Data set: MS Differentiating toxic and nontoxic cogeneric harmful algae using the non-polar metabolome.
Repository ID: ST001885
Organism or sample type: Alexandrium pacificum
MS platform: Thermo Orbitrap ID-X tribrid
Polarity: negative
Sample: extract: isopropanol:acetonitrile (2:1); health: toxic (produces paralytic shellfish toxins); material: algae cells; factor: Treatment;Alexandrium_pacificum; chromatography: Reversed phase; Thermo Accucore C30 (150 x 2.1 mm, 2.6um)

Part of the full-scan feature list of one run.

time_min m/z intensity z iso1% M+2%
4.30 948.796 2.0e5 - - -
4.31 738.496 9.5e5 1 45 -
4.31 830.592 3.2e5 1 57 -
4.32 1342.025 1.2e6 1 92 41
4.32 714.508 3.1e5 - - -
4.32 770.434 2.7e5 - - -
4.33 649.552 1.7e6 1 45 -
4.33 197.808 5.5e5 - - -
4.33 199.805 2.9e5 - - -
4.34 195.811 4.5e5 - - -
4.34 674.510 3.2e5 - - -
4.35 1260.017 3.0e5 - - -
4.36 1383.017 6.3e5 1 90 -
4.36 646.505 4.5e5 - - -
4.36 711.570 1.9e5 - - -
4.37 651.532 5.8e5 1 51 -
4.37 624.601 3.1e5 - - -
4.37 859.740 3.0e5 - - -
4.38 675.568 1.1e6 1 45 -
4.38 689.645 1.1e6 1 43 -
4.38 761.667 9.1e5 - - -
4.38 599.517 6.2e5 - - -
4.38 849.683 5.3e5 1 60 -
4.38 759.651 3.6e5 - - -
4.38 861.683 3.5e5 - - -
4.38 705.677 2.9e5 - - -
4.38 573.429 2.5e5 - - -
4.38 749.473 2.5e5 - - -
4.38 653.500 2.0e5 - - -
4.38 989.803 2.0e5 - - -
4.39 647.598 1.6e6 1 48 -
4.39 743.532 1.4e6 1 49 12
4.39 800.516 1.4e6 - - -
4.39 607.530 1.3e6 1 48 -
4.39 733.635 1.2e6 - - -
4.39 611.453 8.0e5 1 35 -
4.39 717.640 5.9e5 1 48 -
4.39 819.672 5.4e5 1 62 -
4.39 676.596 5.2e5 - - -
4.39 791.641 4.9e5 - - -
4.39 704.628 4.9e5 - - -
4.39 764.649 4.6e5 - - -
4.39 794.660 3.7e5 1 69 -
4.39 864.702 3.5e5 - - -
4.39 790.701 2.7e5 - - -
4.39 751.682 2.3e5 - - -
4.39 797.558 2.2e5 - - -
4.39 863.772 2.1e5 - - -
4.39 561.525 2.1e5 - - -
4.40 479.448 1.8e6 1 37 -
4.40 721.635 1.6e6 - - -
4.40 1470.014 1.5e6 1 88 48
4.40 691.661 1.3e6 1 58 -
4.40 719.620 1.1e6 - - -
4.40 493.463 8.6e5 - - -
4.40 705.531 8.5e5 1 46 -
4.40 721.503 8.4e5 1 41 -
4.40 740.547 7.6e5 1 52 -
4.40 747.476 6.7e5 - - -
4.40 567.499 6.6e5 1 51 -
4.40 789.662 6.2e5 1 47 -
4.40 619.530 5.6e5 1 46 -
4.40 439.380 3.2e5 - - -
4.40 837.719 3.2e5 - - -
4.40 708.659 2.9e5 - - -
4.40 765.695 2.6e5 - - -
4.40 690.612 2.5e5 - - -
4.40 931.761 2.5e5 - - -
4.40 601.514 2.3e5 - - -
4.40 763.719 2.2e5 - - -
4.40 762.634 2.2e5 - - -
4.40 255.233 2.1e5 - - -
4.40 721.526 2.1e5 - - -
4.40 991.782 2.0e5 - - -
4.40 793.620 2.0e5 - - -
4.40 537.490 1.5e6 - - -
4.40 507.479 6.5e5 - - -
4.40 775.646 5.9e5 - - -
4.40 650.468 4.6e5 - - -
4.40 949.772 3.5e5 - - -
4.40 871.483 3.3e5 - - -
4.40 773.667 3.2e5 - - -
4.40 1261.020 3.1e5 - - -
4.40 621.510 2.9e5 - - -
4.40 873.756 2.8e5 - - -
4.40 891.694 2.5e5 - - -
4.40 809.652 2.5e5 - - -
4.40 865.678 2.4e5 - - -
4.40 610.513 2.2e5 - - -
4.40 762.706 2.0e5 - - -
4.41 1139.033 8.0e5 1 80 -
4.41 660.502 4.2e5 - - -
4.41 173.435 4.0e5 - - -
4.41 1099.664 4.0e5 1 54 -
4.41 411.384 3.9e5 - - -
4.41 845.688 2.5e5 - - -
4.42 1224.013 8.5e5 1 85 -
4.42 1169.044 4.2e5 1 82 -
4.42 772.522 3.5e5 - - -
4.42 731.620 3.3e5 - - -
4.42 639.484 2.9e5 - - -
4.42 1184.063 2.7e5 - - -
4.42 1098.965 2.0e5 - - -
4.42 600.521 2.0e5 - - -
4.43 677.547 1.3e6 1 43 -
4.43 640.515 7.6e5 1 44 -
4.43 707.656 4.9e5 - - -
4.43 565.547 3.8e5 - - -
4.43 1286.032 3.7e5 1 70 -
4.43 1267.117 3.4e5 - - -
4.43 1068.955 3.2e5 - - -
4.43 846.727 2.3e5 - - -
4.43 1003.819 2.3e5 - - -
4.44 552.465 3.1e5 - - -
4.45 636.277 3.0e5 - - -
4.46 689.547 3.3e5 - - -
4.46 755.531 2.3e5 - - -
4.47 1363.041 1.1e6 1 86 41
4.47 1337.026 4.7e5 1 83 -
4.48 651.495 1.7e6 1 43 -
4.48 798.537 3.9e5 1 55 -
4.48 851.698 3.9e5 - - -
4.48 713.586 3.3e5 1 55 -
4.48 779.713 3.1e5 - - -
4.48 935.756 3.1e5 - - -
4.48 933.740 2.8e5 - - -
4.48 866.717 2.8e5 - - -
4.48 809.686 2.7e5 - - -
4.48 837.719 2.7e5 - - -
4.48 630.487 2.0e5 - - -
4.49 439.252 7.7e5 - - -
4.49 873.574 4.2e5 - - -
4.49 919.761 3.8e5 - - -
4.49 841.521 3.7e5 - - -
4.49 1125.680 2.5e5 - - -
4.49 1019.814 2.4e5 - - -
4.49 683.575 2.3e5 - - -
4.49 961.808 2.0e5 - - -
4.50 793.657 7.0e5 - - -
4.50 893.745 4.8e5 - - -
4.50 875.735 4.7e5 - - -
4.50 709.635 4.1e5 1 67 -
4.50 807.708 4.1e5 - - -
4.50 889.714 3.9e5 1 42 -
4.50 933.777 3.9e5 - - -
4.50 921.740 3.7e5 1 84 -
4.50 907.725 3.2e5 1 50 -
4.50 947.792 3.1e5 - - -
4.50 950.775 2.7e5 - - -
4.50 846.535 2.5e5 - - -
4.50 859.704 2.3e5 - - -
4.50 935.720 2.2e5 - - -
4.50 769.548 2.2e5 - - -
4.50 906.785 2.1e5 - - -
4.50 838.686 2.0e5 - - -
4.50 1005.835 1.9e5 - - -
4.51 703.563 1.6e6 1 51 18
4.51 749.666 1.4e6 1 51 21
4.51 751.646 8.4e5 - - -
4.51 833.724 7.6e5 - - -
4.51 849.719 6.8e5 1 66 -
4.51 847.703 6.7e5 1 61 -
4.51 863.698 5.8e5 - - -
4.51 891.730 5.1e5 1 68 -
4.51 861.719 4.4e5 1 78 -
4.51 907.761 4.3e5 1 62 -
4.51 865.714 4.3e5 - - -
4.51 647.444 4.1e5 - - -
4.51 879.730 4.0e5 1 59 -
4.51 505.351 3.7e5 - - -
4.51 766.665 3.4e5 - - -
4.51 947.756 3.3e5 1 56 -
4.51 744.519 3.0e5 - - -
4.51 961.772 2.9e5 1 51 -
4.51 737.594 2.8e5 - - -
4.51 991.819 2.8e5 - - -
4.51 945.777 2.8e5 - - -
4.51 792.717 2.8e5 - - -
4.51 823.703 2.7e5 - - -
4.51 989.803 2.6e5 - - -
4.51 921.777 2.5e5 - - -
4.51 922.780 2.4e5 - - -
4.51 977.803 2.4e5 - - -
4.51 935.793 2.4e5 - - -
4.51 941.616 2.4e5 - - -
4.51 975.788 2.3e5 - - -
4.51 963.751 2.2e5 - - -
4.51 723.578 2.2e5 - - -
4.51 792.644 2.2e5 - - -
4.51 877.787 2.1e5 - - -
4.51 847.667 2.1e5 - - -
4.51 767.641 1.9e5 - - -
4.52 777.661 1.3e6 1 49 -
4.52 791.677 1.2e6 1 63 -
4.52 650.617 1.2e6 - - -
4.52 705.531 9.7e5 1 31 -
4.52 793.693 8.3e5 1 49 -
4.52 807.672 7.9e5 - - -
4.52 775.682 7.9e5 1 64 -
4.52 819.709 7.8e5 1 55 -
